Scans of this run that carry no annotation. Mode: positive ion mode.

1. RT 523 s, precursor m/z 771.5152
87.0421, 161
117.0901, 139
133.0837, 53
331.2298, 62
690.4720, 53
749.0124, 52
769.0353, 143
769.5297, 116
769.5615, 160
771.5164, 999

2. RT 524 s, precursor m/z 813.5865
117.0909, 244
175.1298, 278
233.1735, 250
244.1635, 263
337.1071, 161
505.3428, 175
621.4125, 161
811.1184, 151
812.0566, 141
813.5860, 999

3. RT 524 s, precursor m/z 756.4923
87.0433, 166
117.0896, 51
229.1433, 43
233.1807, 61
337.1052, 846
338.1095, 168
339.1122, 46
754.0140, 298
754.5182, 316
756.4910, 999

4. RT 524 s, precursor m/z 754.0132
87.0427, 359
175.1321, 43
200.1212, 52
233.1759, 53
337.1038, 999
338.1086, 201
733.9948, 70
751.5209, 94
752.0358, 52
754.0165, 410

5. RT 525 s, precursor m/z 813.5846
117.0912, 205
175.1339, 269
233.1762, 232
244.1671, 202
389.2572, 220
447.2903, 254
505.3311, 239
563.3768, 254
621.4223, 244
813.5846, 999

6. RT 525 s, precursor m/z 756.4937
87.0426, 231
145.0857, 50
203.1277, 67
337.1049, 549
338.1027, 55
733.4868, 45
733.9892, 67
754.0175, 269
754.5162, 265
756.4949, 999

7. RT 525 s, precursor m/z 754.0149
81.0298, 104
87.0428, 735
117.0906, 115
337.1045, 999
338.1063, 169
365.1317, 109
733.9964, 169
751.5321, 214
752.0438, 103
754.0184, 803

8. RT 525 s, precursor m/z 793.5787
87.0430, 155
99.0775, 206
101.0941, 249
117.0898, 999
175.1324, 705
204.1540, 227
233.1735, 424
262.1948, 202
291.2168, 285
791.5618, 134

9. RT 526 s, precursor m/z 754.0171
87.0419, 348
117.0892, 84
203.1288, 86
337.1039, 999
338.1060, 135
710.4885, 53
733.9926, 72
751.5397, 133
752.0256, 73
754.0165, 509

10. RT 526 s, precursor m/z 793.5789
99.0793, 253
108.0862, 263
115.0725, 358
117.0897, 725
137.1039, 176
175.1327, 999
204.1504, 271
233.1759, 717
262.1943, 242
291.2171, 310

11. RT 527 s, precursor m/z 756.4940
87.0430, 173
229.1366, 34
337.0630, 34
337.1047, 459
338.1082, 106
733.4919, 53
754.0159, 346
754.4455, 38
754.5199, 348
756.4957, 999

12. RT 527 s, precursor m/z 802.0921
117.0895, 999
175.1315, 510
186.1238, 458
215.1452, 310
233.1723, 346
244.1659, 403
273.1884, 425
302.2087, 319
563.3779, 355
621.4158, 379

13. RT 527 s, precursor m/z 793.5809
87.0417, 292
101.0944, 338
115.0755, 292
117.0889, 900
166.1258, 275
175.1321, 999
204.1547, 439
233.1747, 717
262.1950, 417
291.2150, 339

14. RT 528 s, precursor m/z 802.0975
117.0896, 999
175.1321, 492
186.1228, 452
215.1462, 548
233.1734, 461
244.1643, 606
273.1877, 764
331.2269, 446
447.2930, 493
679.4607, 433

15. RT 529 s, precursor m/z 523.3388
95.0842, 34
140.0670, 55
171.0144, 46
267.8313, 38
467.7385, 34
491.7830, 52
520.5822, 39
521.5762, 42
521.8016, 44
523.3426, 999

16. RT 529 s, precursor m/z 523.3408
178.1311, 28
227.1014, 31
246.1162, 30
270.3149, 41
333.9892, 26
337.0983, 34
353.1508, 29
377.2647, 27
521.3697, 64
523.3407, 999

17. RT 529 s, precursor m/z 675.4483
87.0455, 71
99.0779, 98
157.1216, 67
206.1344, 85
337.1016, 389
365.1354, 999
366.1454, 74
672.9742, 84
673.4654, 101
675.4456, 719

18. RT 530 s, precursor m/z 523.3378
190.8979, 56
270.3232, 71
353.0877, 60
414.7590, 60
497.7731, 68
503.4422, 60
517.1718, 58
521.3280, 77
521.3703, 79
523.3382, 999

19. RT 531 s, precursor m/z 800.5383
117.0896, 314
175.1327, 234
186.1249, 188
215.1451, 197
233.1752, 193
244.1664, 151
302.2066, 150
798.0588, 253
798.5635, 233
800.5396, 999

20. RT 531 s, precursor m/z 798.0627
87.0422, 408
99.0796, 350
115.0741, 379
117.0892, 824
157.1230, 350
166.1275, 362
175.1311, 999
233.1753, 503
777.5339, 406
798.0683, 486

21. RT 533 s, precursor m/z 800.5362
87.0427, 123
117.0889, 232
175.1322, 154
621.4146, 94
679.4570, 118
737.4997, 92
777.5447, 101
798.0566, 185
798.5620, 203
800.5423, 999

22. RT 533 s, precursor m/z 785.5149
87.0427, 134
99.0805, 45
200.1214, 60
203.1249, 33
287.1848, 32
365.1339, 53
762.5116, 52
783.0377, 370
783.5389, 372
785.5142, 999

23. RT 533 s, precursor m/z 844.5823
117.0924, 54
233.1741, 41
365.1339, 52
563.3826, 50
807.9861, 32
841.2388, 40
841.5665, 33
842.1054, 173
842.6102, 255
844.5829, 999

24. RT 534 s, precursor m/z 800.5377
87.0427, 116
175.1314, 118
233.1700, 123
244.1671, 110
273.1849, 102
777.5375, 108
797.5762, 90
798.0532, 150
798.5639, 210
800.5370, 999

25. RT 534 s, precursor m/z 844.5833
117.0901, 45
175.1307, 32
244.1670, 24
365.1306, 21
447.2957, 20
841.0865, 22
841.5708, 21
842.1055, 304
842.6092, 218
844.5825, 999

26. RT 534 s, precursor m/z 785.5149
87.0426, 248
203.1266, 28
229.1427, 49
256.1630, 25
762.5148, 68
763.0193, 55
763.5079, 27
783.0352, 321
783.5396, 299
785.5153, 999

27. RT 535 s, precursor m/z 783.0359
87.0425, 740
203.1348, 110
233.1769, 102
255.1549, 84
365.1316, 141
762.5090, 400
763.0116, 131
780.5450, 209
781.0590, 243
783.0406, 999

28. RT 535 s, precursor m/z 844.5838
117.0901, 48
175.1318, 32
233.1745, 20
563.3782, 18
621.4217, 19
679.4576, 20
841.5760, 20
842.1043, 198
842.6092, 229
844.5842, 999

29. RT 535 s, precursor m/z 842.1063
99.0790, 126
117.0908, 305
175.1315, 231
389.2516, 137
563.3771, 123
621.4203, 218
679.4551, 124
839.6325, 145
840.1371, 122
842.1055, 999

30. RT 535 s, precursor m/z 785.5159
87.0437, 142
175.1286, 35
203.1303, 34
258.1630, 47
762.5095, 61
763.0119, 51
783.0399, 275
783.5394, 242
783.5999, 33
785.5158, 999

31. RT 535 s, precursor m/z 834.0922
117.0896, 999
175.1315, 734
186.1234, 300
215.1454, 658
233.1751, 469
244.1650, 716
273.1862, 392
331.2269, 441
447.2963, 315
505.3413, 402

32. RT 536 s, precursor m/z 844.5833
117.0894, 33
302.2068, 17
389.2472, 19
447.2914, 22
505.3357, 27
563.3771, 22
737.5031, 19
842.1054, 194
842.6086, 191
844.5834, 999

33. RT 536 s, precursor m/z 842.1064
117.0900, 299
175.1324, 266
389.2520, 169
447.2966, 159
505.3352, 183
563.3707, 178
621.4246, 230
679.4639, 189
737.5080, 151
842.1046, 999

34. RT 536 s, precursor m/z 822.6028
99.0791, 512
108.0809, 405
115.0750, 493
117.0901, 999
157.1195, 426
175.1317, 826
233.1756, 713
291.2163, 561
820.5825, 391
820.9205, 463

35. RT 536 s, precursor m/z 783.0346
87.0429, 609
200.1226, 121
229.1408, 119
365.1355, 132
762.5170, 167
763.0187, 297
779.5178, 149
780.5600, 495
781.0641, 223
783.0357, 999

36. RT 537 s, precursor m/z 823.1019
99.0807, 511
108.0860, 480
115.0732, 565
117.0898, 999
137.1050, 431
175.1312, 854
204.1519, 743
233.1751, 805
262.1952, 971
291.2159, 565

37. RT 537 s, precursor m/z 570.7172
118.0932, 56
175.1322, 47
186.1211, 58
284.2877, 39
311.3108, 74
312.3155, 44
313.2711, 45
410.2745, 42
567.5831, 67
570.7183, 999

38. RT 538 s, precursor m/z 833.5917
101.0945, 340
117.0891, 999
157.1220, 372
175.1319, 620
186.1231, 426
215.1453, 591
233.1723, 316
244.1656, 544
273.1872, 610
302.2062, 432

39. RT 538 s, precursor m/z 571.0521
117.0896, 81
186.1233, 81
215.1459, 66
247.8257, 100
283.2826, 70
284.2849, 66
311.3116, 68
313.2740, 75
447.2920, 86
571.0522, 999

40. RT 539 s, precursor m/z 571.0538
87.0424, 57
117.0911, 114
175.1325, 56
283.2786, 66
311.3100, 125
312.3185, 79
389.2362, 64
447.2902, 56
563.3719, 59
571.0553, 999

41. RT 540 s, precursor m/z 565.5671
281.2947, 137
282.2784, 535
283.2820, 106
299.3059, 159
300.3137, 34
309.3263, 106
310.3106, 570
311.3122, 122
327.3366, 111
565.5683, 999

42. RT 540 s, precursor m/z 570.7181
186.1246, 72
283.2780, 158
284.2841, 59
310.3140, 69
311.3162, 90
312.3147, 63
505.3334, 59
567.5687, 108
568.5810, 89
570.7171, 999

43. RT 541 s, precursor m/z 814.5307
87.0410, 239
99.0786, 77
101.0939, 75
365.1368, 67
505.3391, 65
737.5094, 62
791.5353, 95
812.0554, 397
812.5604, 299
814.5385, 999

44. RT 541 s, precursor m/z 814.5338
81.0289, 40
87.0421, 169
117.0904, 42
157.1209, 51
337.1010, 43
496.3349, 40
791.5401, 54
812.0563, 264
812.5610, 276
814.5361, 999

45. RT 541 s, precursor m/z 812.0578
81.0300, 401
87.0430, 999
117.0891, 554
175.1323, 215
233.1740, 318
337.1050, 250
791.5318, 435
792.5308, 290
810.0765, 302
812.0519, 797

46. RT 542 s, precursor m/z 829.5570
117.0896, 475
175.1306, 351
215.1452, 400
244.1660, 339
273.1904, 289
447.2916, 290
621.4191, 309
679.4626, 350
827.0801, 341
829.5588, 999

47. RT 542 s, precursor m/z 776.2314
223.0623, 535
225.0440, 441
285.0097, 303
299.0610, 717
355.0707, 999
356.0685, 340
359.0274, 645
371.0974, 977
372.0982, 453
373.1000, 272

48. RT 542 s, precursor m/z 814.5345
87.0421, 183
101.0959, 33
117.0885, 70
200.1216, 39
337.1074, 34
791.5320, 42
792.0348, 56
812.0580, 373
812.5620, 349
814.5376, 999

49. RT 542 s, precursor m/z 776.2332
223.0653, 310
225.0432, 455
297.0823, 346
299.0600, 830
355.0690, 953
357.0660, 350
359.0228, 407
371.1013, 999
372.1029, 457
445.1205, 560

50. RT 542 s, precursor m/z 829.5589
117.0900, 242
157.1206, 158
175.1329, 240
233.1729, 209
244.1656, 178
273.1887, 167
679.4664, 157
827.0832, 218
827.5772, 205
829.5618, 999

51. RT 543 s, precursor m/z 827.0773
87.0429, 999
99.0803, 230
117.0884, 927
175.1308, 569
233.1765, 558
806.5562, 246
822.8977, 502
823.2331, 651
823.5685, 367
827.0773, 804

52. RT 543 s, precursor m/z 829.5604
117.0925, 192
175.1309, 251
215.1469, 171
233.1747, 163
244.1673, 176
389.2531, 161
563.3760, 156
827.0784, 251
827.5848, 294
829.5587, 999

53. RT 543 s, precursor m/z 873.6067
117.0913, 85
186.1207, 70
273.1883, 66
533.2544, 50
593.2734, 69
594.2713, 52
822.9120, 58
871.1281, 123
871.6219, 157
873.6046, 999

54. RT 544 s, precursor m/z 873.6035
117.0917, 58
175.1299, 65
533.2570, 79
593.2745, 89
594.2783, 52
679.4692, 45
871.1300, 126
871.5826, 176
871.6318, 137
873.6036, 999

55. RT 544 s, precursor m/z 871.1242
99.0781, 174
117.0907, 249
175.1315, 338
533.2479, 174
593.2789, 330
621.4184, 168
795.5472, 191
868.6430, 317
869.1597, 180
871.1268, 999

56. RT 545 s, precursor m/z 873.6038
81.0302, 24
117.0892, 61
175.1311, 53
505.3342, 40
533.2512, 26
593.2698, 36
871.1313, 164
871.5829, 101
871.6311, 225
873.6044, 999

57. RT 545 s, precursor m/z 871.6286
117.0894, 337
175.1319, 383
302.2114, 251
447.2888, 180
593.2755, 472
621.4153, 195
679.4626, 190
737.5024, 175
868.6477, 178
871.6229, 999

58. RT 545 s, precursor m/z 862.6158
117.0890, 460
175.1320, 999
215.1471, 738
233.1726, 477
244.1686, 340
273.1879, 440
302.2043, 373
331.2288, 283
389.2595, 298
447.2938, 474

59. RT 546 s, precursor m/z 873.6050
117.0891, 25
175.1328, 35
533.2551, 19
563.3710, 20
593.2805, 25
621.4156, 34
679.4565, 19
871.1235, 178
871.6245, 212
873.6027, 999

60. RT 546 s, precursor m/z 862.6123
99.0791, 318
117.0894, 999
175.1325, 650
215.1471, 438
233.1736, 446
244.1662, 271
273.1888, 290
331.2232, 265
447.2984, 361
621.4158, 284

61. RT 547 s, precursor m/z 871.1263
117.0907, 102
175.1333, 131
331.2171, 95
505.3381, 121
593.2776, 151
621.4139, 92
795.5605, 99
868.6436, 154
869.1450, 135
871.1313, 999

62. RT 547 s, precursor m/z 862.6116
115.0742, 363
117.0898, 999
175.1311, 660
186.1225, 505
233.1760, 676
244.1651, 702
273.1872, 660
302.2095, 342
505.3340, 507
679.4628, 329

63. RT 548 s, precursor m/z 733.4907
99.0790, 111
117.0908, 221
157.1231, 205
175.1323, 245
264.1846, 140
710.4921, 140
710.9901, 128
731.0162, 619
731.5106, 405
733.4904, 999

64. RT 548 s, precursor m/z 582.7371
81.0295, 472
117.0900, 999
175.1306, 810
186.1286, 533
215.1442, 450
247.8247, 655
273.1851, 705
297.2843, 539
313.2059, 455
447.2969, 772

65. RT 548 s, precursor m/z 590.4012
117.0907, 49
175.1311, 28
186.1248, 25
247.8314, 43
267.1774, 43
310.3087, 38
587.5491, 999
588.4184, 25
588.5543, 498
590.4001, 877

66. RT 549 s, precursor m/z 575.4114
87.0428, 493
108.0850, 526
117.0896, 999
175.1304, 726
186.1238, 470
215.1447, 460
233.1760, 310
244.1665, 373
447.2881, 340
573.3613, 606

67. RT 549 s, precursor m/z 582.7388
117.0894, 690
175.1326, 605
186.1210, 999
215.1452, 463
247.8291, 598
267.1746, 548
273.1875, 482
389.2523, 659
505.3334, 494
563.3793, 501

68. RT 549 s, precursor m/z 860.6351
117.0894, 999
175.1329, 564
215.1437, 662
233.1746, 601
244.1652, 695
273.1874, 528
447.2930, 454
679.4568, 456
858.5792, 517
859.0820, 516

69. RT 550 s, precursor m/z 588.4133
99.0772, 613
117.0899, 994
186.1238, 883
215.1447, 883
247.8329, 999
267.1751, 709
305.8706, 579
389.2515, 579
447.2897, 758
505.3350, 637

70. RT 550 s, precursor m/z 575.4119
99.0794, 361
108.0853, 724
115.0732, 449
117.0890, 999
137.1062, 476
166.1290, 447
175.1333, 663
186.1251, 373
233.1744, 525
505.3299, 368

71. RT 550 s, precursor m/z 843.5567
87.0423, 235
203.1267, 78
525.3505, 83
820.5480, 85
821.0507, 73
839.5956, 67
841.0768, 270
841.2347, 116
841.5820, 433
843.5582, 999

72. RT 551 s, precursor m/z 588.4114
81.0285, 999
175.1329, 886
248.1640, 609
267.1782, 751
273.1820, 765
302.2071, 638
389.2534, 645
409.2654, 659
505.3357, 652
563.3731, 609

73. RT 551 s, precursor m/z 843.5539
87.0422, 105
337.1054, 51
525.3548, 132
526.3610, 56
820.5594, 63
821.0614, 73
841.0786, 338
841.2368, 83
841.5827, 388
843.5568, 999

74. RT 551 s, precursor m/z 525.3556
127.0290, 27
190.9021, 29
270.3138, 27
522.5102, 34
522.5968, 999
522.7963, 43
523.2502, 35
523.5487, 44
523.6006, 463
525.3557, 862

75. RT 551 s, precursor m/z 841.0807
87.0424, 719
203.1290, 165
337.1053, 216
525.3506, 533
526.3555, 175
820.5533, 286
821.0524, 360
838.5970, 292
839.1044, 162
841.0780, 999

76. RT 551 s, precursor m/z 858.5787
117.0893, 974
175.1324, 550
215.1432, 433
233.1740, 547
273.1849, 627
447.2924, 487
621.4232, 467
679.4587, 427
737.5047, 563
858.5819, 999

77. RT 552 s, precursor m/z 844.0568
87.0429, 177
820.5583, 76
821.0519, 63
841.0803, 335
841.2320, 67
841.5795, 386
841.9107, 62
842.0863, 158
842.2331, 48
844.0599, 999

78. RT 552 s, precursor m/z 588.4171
186.1223, 556
215.1436, 600
233.1729, 999
267.1747, 927
273.1884, 561
310.3117, 471
325.2224, 571
438.2866, 438
447.2938, 699
505.3365, 666

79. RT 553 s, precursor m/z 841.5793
87.0426, 568
233.1749, 90
675.4913, 148
820.5592, 160
821.0580, 234
838.6069, 163
839.1072, 135
839.5910, 120
839.9193, 103
841.5838, 999

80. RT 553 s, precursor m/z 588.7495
117.0911, 999
186.1216, 751
247.8285, 509
267.1693, 496
380.2349, 515
389.2556, 490
447.2934, 757
487.3298, 503
505.3414, 566
563.3662, 554

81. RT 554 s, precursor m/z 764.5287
101.0700, 116
117.0911, 162
157.1209, 101
467.3114, 100
761.8564, 129
762.1868, 123
762.5302, 365
762.8732, 198
763.0264, 130
764.5233, 999

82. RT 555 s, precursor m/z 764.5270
87.0424, 90
99.0795, 107
101.0693, 138
157.1198, 106
761.8677, 82
762.1844, 92
762.5324, 278
762.8749, 255
763.0117, 155
764.5259, 999

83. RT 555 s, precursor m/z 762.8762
87.0423, 928
101.0693, 664
117.0919, 555
233.1767, 569
447.2886, 555
525.3511, 540
737.5084, 683
760.5358, 641
760.8954, 512
762.8779, 999

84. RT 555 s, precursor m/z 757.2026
87.0427, 769
99.0771, 603
117.0906, 999
175.1306, 773
233.1743, 603
389.2531, 728
438.2917, 611
496.3293, 481
554.3735, 603
621.4152, 485

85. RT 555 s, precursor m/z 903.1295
117.0885, 118
175.1329, 123
588.5573, 134
899.1450, 101
899.6620, 101
900.1447, 252
900.6440, 343
901.1467, 292
901.5961, 465
903.1248, 999

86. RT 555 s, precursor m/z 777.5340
87.0432, 98
157.1176, 98
175.1297, 118
255.1572, 95
291.2134, 105
293.2046, 187
302.2072, 99
775.0551, 325
775.5570, 243
777.5353, 999

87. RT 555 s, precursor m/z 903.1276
101.0673, 41
175.1339, 74
588.5486, 87
899.6202, 57
899.9532, 80
900.1449, 295
900.6444, 229
901.1501, 191
901.6083, 164
903.1301, 999

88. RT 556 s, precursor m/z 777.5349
87.0427, 181
117.0876, 87
157.1233, 138
233.1760, 77
273.1883, 68
331.2293, 64
480.2769, 91
775.0601, 300
775.5564, 397
777.5311, 999

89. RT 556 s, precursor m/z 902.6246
117.0893, 42
175.1350, 44
389.2527, 23
587.5552, 28
737.4959, 28
795.5491, 29
899.6198, 32
900.1505, 306
900.6498, 298
902.6245, 999

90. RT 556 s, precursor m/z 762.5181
115.0737, 144
117.0902, 371
157.1199, 120
233.1706, 164
235.1596, 154
305.8668, 120
389.2498, 111
760.0331, 313
760.5327, 236
762.5135, 999

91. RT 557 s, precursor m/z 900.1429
117.0909, 487
175.1334, 231
186.1246, 294
215.1434, 218
233.1787, 349
563.3707, 280
679.4545, 291
737.5059, 291
897.6667, 223
900.1418, 999

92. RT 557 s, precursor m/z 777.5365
99.0819, 50
117.0899, 87
200.1173, 71
229.1452, 61
337.1037, 55
674.1168, 60
773.8652, 58
775.0509, 155
775.5697, 140
777.5362, 999

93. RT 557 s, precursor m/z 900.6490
117.0901, 382
175.1325, 289
447.2916, 211
563.3864, 226
621.4152, 283
795.5490, 314
897.6610, 210
898.6783, 207
899.1430, 202
900.6498, 999

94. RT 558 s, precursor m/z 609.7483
81.0307, 82
99.0781, 47
101.0606, 45
117.0859, 49
186.1268, 54
247.8315, 47
371.2370, 58
447.2930, 68
506.3398, 54
609.7476, 999

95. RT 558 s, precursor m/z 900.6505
117.0900, 216
175.1304, 96
233.1749, 127
389.2631, 106
563.3769, 93
621.4167, 107
897.6658, 127
898.1740, 190
898.6735, 149
900.6487, 999

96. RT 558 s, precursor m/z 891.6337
115.0750, 388
117.0891, 999
175.1336, 831
233.1764, 430
244.1642, 412
273.1856, 435
331.2262, 318
447.2981, 313
563.3766, 338
679.4581, 310

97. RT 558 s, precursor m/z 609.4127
81.0301, 89
117.0875, 111
175.1335, 90
186.1271, 73
215.1465, 61
244.1626, 49
429.2788, 47
447.2943, 64
505.3251, 54
609.4142, 999

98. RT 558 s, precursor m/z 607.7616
81.0284, 330
117.0878, 999
186.1243, 319
215.1420, 453
244.1708, 494
247.8303, 618
267.1778, 397
438.7833, 448
604.4076, 448
605.4199, 679

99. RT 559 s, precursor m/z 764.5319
87.0430, 119
99.0791, 120
101.0696, 108
157.1189, 80
447.2958, 73
737.5048, 82
762.5134, 579
762.8729, 276
763.0184, 477
764.5276, 999

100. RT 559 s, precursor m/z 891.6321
117.0892, 999
175.1329, 921
186.1237, 417
215.1452, 438
233.1731, 466
244.1645, 405
273.1855, 476
302.2107, 408
621.4177, 311
888.1030, 313

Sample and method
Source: Homo sapiens
Acquired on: maXis
Study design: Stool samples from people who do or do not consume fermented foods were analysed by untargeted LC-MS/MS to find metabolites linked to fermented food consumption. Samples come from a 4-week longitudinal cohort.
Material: feces
Title: Danone fermentation study
Accession: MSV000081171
